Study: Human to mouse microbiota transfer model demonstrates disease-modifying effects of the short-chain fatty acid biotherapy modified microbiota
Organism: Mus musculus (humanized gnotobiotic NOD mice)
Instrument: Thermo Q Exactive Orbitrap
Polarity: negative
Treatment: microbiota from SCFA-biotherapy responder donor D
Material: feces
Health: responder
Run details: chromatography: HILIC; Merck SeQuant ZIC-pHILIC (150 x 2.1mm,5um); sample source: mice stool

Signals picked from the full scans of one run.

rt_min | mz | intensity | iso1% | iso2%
12.26 | 386.1313 | 4.2e5 | - | -
12.26 | 157.0618 | 4.0e5 | - | -
12.28 | 190.0720 | 3.0e6 | 9 | 6
12.28 | 409.0420 | 1.5e6 | - | -
12.28 | 215.0926 | 8.4e5 | - | -
12.28 | 333.1458 | 7.4e5 | - | -
12.28 | 383.0249 | 7.4e5 | - | -
12.28 | 219.0508 | 6.4e5 | - | -
12.28 | 916.3379 | 3.8e5 | - | -
12.29 | 259.0713 | 4.6e5 | - | -
12.29 | 143.0461 | 4.3e5 | - | -
12.29 | 207.0079 | 4.0e5 | - | -
12.29 | 132.0665 | 3.2e5 | - | -
12.29 | 287.1369 | 3.1e5 | - | -
12.31 | 248.0595 | 5.6e5 | - | -
12.32 | 272.1248 | 1.6e6 | - | -
12.32 | 239.1149 | 1.3e6 | - | -
12.32 | 205.0828 | 6.6e5 | - | -
12.32 | 176.0564 | 5.9e5 | - | -
12.32 | 258.0615 | 5.6e5 | - | -
12.32 | 344.1463 | 4.4e5 | - | -
12.32 | 431.0235 | 3.5e5 | - | -
12.32 | 246.1092 | 3.3e5 | - | -
12.34 | 275.0768 | 2.4e6 | 11 | -
12.34 | 215.0561 | 2.2e6 | - | -
12.34 | 193.0232 | 4.9e5 | - | -
12.34 | 172.0447 | 3.3e5 | - | -
12.34 | 152.0022 | 3.3e5 | - | -
12.34 | 87.0084 | 3.3e5 | - | -
12.35 | 233.0778 | 4.9e5 | - | -
12.35 | 259.0934 | 3.7e5 | - | -
12.35 | 282.0604 | 3.2e5 | - | -
12.37 | 122.0854 | 1.4e6 | - | -
12.37 | 204.0513 | 1.1e6 | - | -
12.37 | 320.0988 | 7.7e5 | - | -
12.38 | 160.0614 | 1.9e6 | 9 | -
12.38 | 210.0773 | 7.6e5 | - | -
12.38 | 387.1401 | 4.6e5 | - | -
12.40 | 173.0818 | 2.3e6 | 11 | -
12.40 | 216.0988 | 1.2e6 | - | -
